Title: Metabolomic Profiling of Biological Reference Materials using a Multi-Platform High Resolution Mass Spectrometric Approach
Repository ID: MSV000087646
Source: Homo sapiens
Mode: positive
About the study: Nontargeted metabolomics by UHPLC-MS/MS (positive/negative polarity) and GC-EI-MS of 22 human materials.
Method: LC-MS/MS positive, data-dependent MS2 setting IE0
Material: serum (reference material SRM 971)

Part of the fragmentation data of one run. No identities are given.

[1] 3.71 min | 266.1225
    116.9660/4
    142.9819/8
    156.9977/26
    185.0287/8
    187.0454/4
    197.0288/11
    199.0441/38
    241.0911/100
    243.1065/55
    266.1237/9

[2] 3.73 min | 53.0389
    50.0155/3
    51.0233/7
    53.0389/100

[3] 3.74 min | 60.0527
    51.0317/1
    54.0060/1
    60.0528/100

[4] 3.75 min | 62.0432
    58.1214/5
    58.4726/4
    59.5215/9
    62.0432/100

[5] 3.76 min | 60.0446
    54.0061/1
    60.0447/100

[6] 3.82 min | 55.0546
    53.0025/15
    53.0390/37
    55.0546/100

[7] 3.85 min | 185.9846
    66.9588/25
    85.0284/99
    114.0550/100
    126.0549/72
    144.0657/38
    169.9398/30

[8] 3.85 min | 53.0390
    50.0155/3
    51.0233/7
    53.0390/100

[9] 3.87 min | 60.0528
    60.0447/70
    60.0528/100
    60.0810/69

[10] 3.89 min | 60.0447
    54.0060/1
    60.0447/100

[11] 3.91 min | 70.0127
    56.9651/100
    67.5100/24
    68.0496/6

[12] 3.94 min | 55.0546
    53.0026/15
    53.0390/35
    55.0546/100

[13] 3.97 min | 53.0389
    50.0155/3
    51.0233/7
    53.0389/100

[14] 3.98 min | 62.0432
    58.4000/4
    59.1612/4
    59.5214/10
    62.0433/100

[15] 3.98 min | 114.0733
    72.0808/6
    72.9372/100
    73.0469/7
    90.9477/65
    91.0574/31
    108.9583/17

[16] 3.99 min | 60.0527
    56.9143/1
    60.0528/100

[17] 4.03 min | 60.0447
    54.0058/1
    60.0447/100

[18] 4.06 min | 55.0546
    53.0026/15
    53.0390/34
    55.0546/100

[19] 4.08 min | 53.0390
    50.0155/3
    51.0233/8
    53.0389/100

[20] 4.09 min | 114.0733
    72.0808/7
    72.9372/100
    73.0468/8
    90.9477/65
    91.0573/31
    108.9583/18

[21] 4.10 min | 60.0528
    54.0059/1
    60.0528/100

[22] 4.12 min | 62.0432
    51.1060/4
    59.5214/5
    62.0433/100

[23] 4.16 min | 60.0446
    54.0059/1
    60.0447/100

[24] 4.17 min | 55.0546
    51.0233/1
    53.0026/16
    53.0390/32
    55.0546/100

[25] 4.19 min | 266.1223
    116.9655/4
    142.9816/6
    156.9975/37
    159.0130/4
    185.0292/10
    197.0291/15
    199.0442/48
    241.0913/100
    243.1067/50
    244.1708/4
    266.1241/15

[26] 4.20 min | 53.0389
    50.0155/3
    51.0233/7
    53.0389/100

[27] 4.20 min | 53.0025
    50.0155/1
    51.0233/2
    53.0026/100

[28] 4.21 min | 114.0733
    72.0808/7
    72.9371/100
    73.0468/6
    90.9477/64
    91.0573/31
    108.9582/18

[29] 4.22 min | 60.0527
    54.0059/1
    60.0527/100

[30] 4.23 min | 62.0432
    50.1121/3
    57.8347/3
    62.0432/100

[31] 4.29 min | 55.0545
    51.0233/3
    53.0026/14
    53.0389/39
    55.0546/100

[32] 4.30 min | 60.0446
    54.0057/1
    60.0446/100

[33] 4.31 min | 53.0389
    50.0155/3
    51.0233/7
    53.0389/100

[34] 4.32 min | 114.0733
    72.0808/6
    72.9371/100
    73.0468/7
    90.9477/66
    91.0573/33
    108.9583/17

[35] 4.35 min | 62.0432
    56.6201/4
    59.5214/6
    62.0433/100

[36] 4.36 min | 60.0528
    54.0061/1
    55.9930/1
    60.0528/100

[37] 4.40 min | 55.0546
    51.0233/2
    53.0026/16
    53.0390/39
    55.0546/100

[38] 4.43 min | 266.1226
    73.9836/4
    102.0169/4
    142.9817/11
    156.9976/33
    185.0288/13
    197.0288/12
    199.0446/54
    238.0388/12
    241.0913/100
    243.1075/48
    256.0490/24
    266.1251/11

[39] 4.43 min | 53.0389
    50.0155/3
    51.0233/7
    53.0389/100

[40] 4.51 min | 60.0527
    54.0060/1
    60.0528/100

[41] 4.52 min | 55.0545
    53.0025/16
    53.0389/36
    55.0546/100

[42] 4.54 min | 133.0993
    70.0733/8
    86.0964/22
    87.0997/100

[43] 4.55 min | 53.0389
    50.0155/3
    51.0233/7
    53.0389/100

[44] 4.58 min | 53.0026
    50.0155/1
    51.0233/2
    53.0026/100

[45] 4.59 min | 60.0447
    54.0058/3
    60.0447/100

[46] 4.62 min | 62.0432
    56.4997/5
    59.5214/6
    62.0433/100

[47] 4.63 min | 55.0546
    51.0234/1
    53.0026/16
    53.0390/35
    55.0546/100

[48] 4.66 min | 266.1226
    142.9817/12
    156.9973/33
    185.0283/11
    197.0289/13
    199.0443/45
    225.0959/7
    241.0668/4
    241.0909/100
    243.1072/45
    266.1235/10

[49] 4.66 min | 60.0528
    54.0060/1
    60.0528/100

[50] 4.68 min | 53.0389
    50.0155/2
    51.0233/7
    53.0389/100

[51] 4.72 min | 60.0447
    51.0292/1
    54.0058/1
    60.0447/100

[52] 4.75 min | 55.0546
    53.0026/15
    53.0389/36
    55.0546/100

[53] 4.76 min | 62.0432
    53.8894/3
    55.0361/4
    58.5531/3
    59.5213/4
    62.0432/100

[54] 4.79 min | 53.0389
    50.0155/3
    51.0233/7
    53.0389/100

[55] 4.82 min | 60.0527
    54.0059/1
    54.9826/1
    60.0528/100

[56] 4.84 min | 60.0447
    50.9725/1
    60.0447/100

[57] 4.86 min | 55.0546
    53.0026/16
    53.0390/38
    55.0546/100

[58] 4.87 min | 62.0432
    55.9654/4
    59.1254/3
    59.5213/5
    62.0433/100

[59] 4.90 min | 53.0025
    50.0155/1
    51.0233/2
    53.0026/100

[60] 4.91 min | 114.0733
    72.0808/7
    72.9372/100
    73.0468/9
    90.9477/65
    91.0573/35
    108.9583/18
